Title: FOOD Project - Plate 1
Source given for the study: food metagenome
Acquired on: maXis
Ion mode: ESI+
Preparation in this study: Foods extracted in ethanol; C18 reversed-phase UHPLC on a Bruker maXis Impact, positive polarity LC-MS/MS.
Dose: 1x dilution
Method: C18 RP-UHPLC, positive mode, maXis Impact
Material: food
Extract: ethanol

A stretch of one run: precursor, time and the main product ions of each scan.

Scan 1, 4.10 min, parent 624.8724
(622.024,999);
(169.133,406);
(197.127,217);
(623.028,163);
(229.153,155);
(540.002,94);
(70.065,70);
(624.873,70);
(170.136,41);
(477.985,37);
(558.010,34);
(310.211,28);
(198.131,25);
(393.965,24);
(155.080,23);
(367.230,23);
(475.989,20)

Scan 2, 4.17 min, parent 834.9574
(292.128,999);
(229.154,694);
(136.076,638);
(421.170,618);
(834.959,541);
(181.097,418);
(624.877,245);
(169.133,238);
(197.128,238);
(625.377,214);
(275.102,168);
(258.107,166);
(293.131,159);
(422.175,146);
(730.374,135);
(264.134,109);
(310.212,86);
(625.880,86);
(404.144,81);
(686.393,80);
(230.158,76);
(617.294,73)

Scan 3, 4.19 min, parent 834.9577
(136.075,999);
(292.129,906);
(346.140,755);
(229.155,624);
(421.170,620);
(445.208,524);
(364.150,394);
(277.119,390);
(834.959,355);
(181.097,323);
(546.256,312);
(197.129,312);
(564.264,227);
(379.208,225);
(347.144,225);
(816.413,220);
(624.875,204);
(659.338,189);
(169.133,184);
(625.376,184);
(233.092,169);
(258.108,156)

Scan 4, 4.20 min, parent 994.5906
(766.443,999);
(994.590,878);
(653.360,736);
(566.328,732);
(453.245,594);
(748.433,448);
(794.472,423);
(340.161,417);
(767.447,399);
(698.385,382);
(749.428,352);
(635.349,341);
(654.363,267);
(567.332,250);
(226.118,231);
(636.344,230);
(540.277,181);
(795.476,166);
(454.247,165);
(699.388,156);
(425.248,156);
(229.154,140)

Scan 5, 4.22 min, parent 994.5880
(766.442,999);
(994.588,841);
(698.385,745);
(653.358,650);
(566.327,625);
(453.243,539);
(748.430,382);
(794.473,370);
(767.442,364);
(340.160,339);
(699.387,304);
(749.425,289);
(654.361,274);
(635.347,273);
(636.342,244);
(226.118,211);
(880.529,195);
(795.474,178);
(567.328,176);
(540.276,168);
(583.324,164);
(425.248,155)

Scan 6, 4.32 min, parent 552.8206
(193.096,999);
(136.075,831);
(86.096,321);
(221.091,283);
(288.201,171);
(401.284,171);
(514.368,134);
(258.107,124);
(271.175,124);
(194.099,123);
(371.190,122);
(243.133,107);
(215.137,96);
(137.078,83);
(240.097,77);
(214.154,67);
(334.175,64);
(253.164,61);
(529.340,61);
(101.070,49);
(249.158,49);
(353.179,48)

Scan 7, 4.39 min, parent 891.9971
(292.127,999);
(891.998,924);
(421.169,795);
(136.075,644);
(342.237,482);
(181.096,396);
(681.414,303);
(169.132,253);
(197.128,226);
(681.917,222);
(730.372,197);
(258.107,171);
(293.131,171);
(422.171,170);
(183.149,158);
(211.142,157);
(275.100,156);
(617.291,141);
(310.211,137);
(264.132,123);
(745.936,99);
(343.240,98)

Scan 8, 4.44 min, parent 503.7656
(425.211,999);
(351.674,753);
(425.711,464);
(481.751,460);
(482.253,328);
(352.178,309);
(402.210,297);
(503.767,184);
(402.709,179);
(426.210,174);
(120.079,141);
(352.678,131);
(482.753,116);
(447.223,115);
(328.675,100);
(303.149,95);
(342.668,79);
(373.698,70);
(86.095,60);
(397.207,60);
(396.700,58);
(323.165,54)

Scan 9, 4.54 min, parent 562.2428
(279.036,999);
(467.104,323);
(237.027,274);
(405.066,261);
(393.067,193);
(321.049,190);
(261.027,172);
(135.116,161);
(219.016,143);
(121.100,128);
(562.242,116);
(280.040,116);
(107.084,112);
(489.247,105);
(147.116,88);
(109.100,81);
(129.054,77);
(335.061,70);
(203.019,70);
(333.049,69);
(297.045,68);
(85.028,68)

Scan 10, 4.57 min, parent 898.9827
(725.413,999);
(489.234,784);
(583.320,625);
(227.101,539);
(726.417,389);
(707.403,360);
(230.112,353);
(626.344,351);
(340.184,330);
(331.159,324);
(296.195,317);
(395.263,223);
(584.322,202);
(263.140,197);
(490.237,195);
(197.127,179);
(455.262,178);
(708.402,160);
(496.309,148);
(809.413,141);
(608.335,136);
(199.107,135)

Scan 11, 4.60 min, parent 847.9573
(489.236,999);
(227.101,968);
(624.365,777);
(583.317,704);
(296.196,494);
(340.184,464);
(606.359,458);
(525.300,399);
(490.239,323);
(263.140,318);
(409.206,314);
(230.113,302);
(395.261,295);
(625.374,279);
(584.319,272);
(455.262,249);
(508.275,245);
(86.096,240);
(169.133,236);
(199.107,211);
(197.126,208);
(507.290,202)

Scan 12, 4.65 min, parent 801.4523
(169.133,999);
(437.200,989);
(338.133,721);
(409.206,603);
(342.238,558);
(183.149,430);
(211.143,313);
(550.282,287);
(197.129,269);
(438.204,260);
(410.208,179);
(70.065,171);
(343.238,148);
(681.418,145);
(607.304,134);
(339.135,128);
(551.285,121);
(170.136,101);
(799.488,91);
(711.388,88);
(681.923,87);
(522.290,83)

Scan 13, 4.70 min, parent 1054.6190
(1054.621,999);
(647.339,894);
(341.180,599);
(227.175,490);
(441.306,459);
(292.130,447);
(421.170,393);
(518.292,340);
(390.239,306);
(136.076,301);
(648.342,296);
(415.162,229);
(534.255,221);
(428.213,215);
(956.540,212);
(211.144,201);
(199.182,199);
(183.147,188);
(939.545,180);
(843.454,168);
(619.344,158);
(730.956,156)

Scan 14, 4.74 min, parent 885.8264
(475.221,999);
(566.328,909);
(583.321,897);
(227.102,759);
(455.266,440);
(326.170,402);
(197.128,396);
(584.325,380);
(453.245,355);
(296.196,350);
(249.126,331);
(199.108,300);
(567.333,287);
(342.179,268);
(602.338,250);
(638.347,246);
(476.226,241);
(602.842,229);
(169.134,213);
(298.175,196);
(472.289,194);
(749.934,187)

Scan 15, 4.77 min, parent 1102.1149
(475.221,999);
(326.169,396);
(583.322,332);
(1057.534,330);
(227.102,275);
(476.226,207);
(1058.538,198);
(455.266,128);
(1059.548,109);
(527.278,94);
(603.277,92);
(584.324,87);
(1046.619,86);
(477.220,81);
(249.125,77);
(751.427,77);
(327.173,76);
(342.180,73);
(298.178,70);
(472.296,67);
(1047.624,65);
(638.345,63)

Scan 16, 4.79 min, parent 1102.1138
(475.220,999);
(1057.534,410);
(326.171,387);
(227.102,329);
(583.324,326);
(476.219,285);
(1058.538,209);
(455.263,131);
(342.180,126);
(584.325,118);
(603.284,115);
(249.126,109);
(527.279,99);
(1046.623,99);
(751.435,88);
(1059.539,76);
(327.177,72);
(1047.623,65);
(472.291,64);
(908.488,63);
(298.180,62);
(477.230,58)

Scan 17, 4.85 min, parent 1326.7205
(475.220,999);
(583.321,527);
(326.171,376);
(227.102,332);
(1057.534,317);
(476.222,219);
(584.324,193);
(1058.540,180);
(455.262,155);
(1032.604,147);
(638.346,107);
(945.011,103);
(342.181,97);
(477.215,97);
(249.125,88);
(603.275,85);
(944.502,81);
(1033.614,79);
(1059.537,78);
(228.107,61);
(682.383,57);
(199.107,55)

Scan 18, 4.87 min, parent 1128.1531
(1128.152,999);
(374.242,649);
(261.158,634);
(794.404,468);
(441.305,340);
(795.409,270);
(665.366,230);
(233.163,221);
(292.127,206);
(421.169,180);
(258.107,172);
(375.245,170);
(537.305,158);
(509.309,150);
(262.163,146);
(1013.067,141);
(666.365,127);
(1094.666,123);
(405.209,121);
(534.252,121);
(640.360,107);
(211.144,103)

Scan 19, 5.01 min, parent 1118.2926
(489.235,999);
(583.319,754);
(227.102,413);
(120.080,269);
(340.185,259);
(490.234,251);
(584.324,230);
(1071.550,225);
(263.139,207);
(296.194,203);
(197.128,201);
(541.294,182);
(455.260,175);
(259.109,171);
(277.118,171);
(211.144,165);
(944.021,151);
(341.213,148);
(183.149,145);
(523.283,143);
(1072.555,135);
(943.520,133)

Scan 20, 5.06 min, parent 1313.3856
(475.219,999);
(583.322,484);
(1057.533,335);
(227.101,318);
(326.168,290);
(1032.600,222);
(1058.533,215);
(476.219,211);
(584.322,178);
(638.347,168);
(340.161,152);
(603.278,133);
(1033.615,120);
(453.241,109);
(924.501,109);
(620.340,106);
(1059.536,105);
(342.178,103);
(455.266,96);
(639.346,94);
(249.126,91);
(537.298,90)

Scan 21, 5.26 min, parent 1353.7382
(489.234,999);
(583.321,659);
(1071.542,349);
(584.323,304);
(340.182,290);
(490.232,242);
(227.102,239);
(1072.547,230);
(541.292,195);
(300.189,180);
(935.545,157);
(440.249,152);
(1075.571,140);
(455.254,137);
(312.186,113);
(809.419,113);
(263.138,112);
(542.294,98);
(1073.549,97);
(463.246,95);
(296.191,91);
(395.266,89)

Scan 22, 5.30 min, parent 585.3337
(216.121,999);
(585.333,199);
(123.116,161);
(159.066,140);
(272.123,119);
(217.126,91);
(202.106,84);
(371.217,81);
(176.090,67);
(115.036,41)

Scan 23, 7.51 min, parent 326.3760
(326.377,999);
(186.220,231)

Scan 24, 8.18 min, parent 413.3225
(413.322,999);
(136.047,174);
(337.205,94);
(298.258,82);
(86.097,82);
(312.284,57);
(410.484,46)

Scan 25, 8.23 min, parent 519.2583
(519.257,999);
(184.071,119);
(363.171,119);
(307.104,65);
(308.112,51)

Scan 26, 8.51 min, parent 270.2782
(270.279,999);
(137.046,231);
(85.100,64);
(138.047,41)

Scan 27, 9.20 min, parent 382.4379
(382.439,999);
(381.324,101)

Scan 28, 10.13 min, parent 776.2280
(355.069,999);
(359.028,616);
(299.062,610);
(371.101,498);
(356.070,391);
(223.063,332);
(285.010,296);
(429.084,229);
(146.981,187);
(357.067,175);
(360.025,171);
(372.101,169);
(430.088,151);
(167.055,144);
(300.059,144);
(297.079,136);
(361.022,134);
(373.099,126);
(281.051,119);
(225.041,109);
(445.122,103);
(184.070,90)

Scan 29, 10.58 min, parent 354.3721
(354.373,999);
(336.360,160);
(284.292,69);
(112.114,59);
(298.313,41);
(103.074,38);
(299.311,35)

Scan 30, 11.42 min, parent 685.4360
(685.435,999);
(685.338,43)
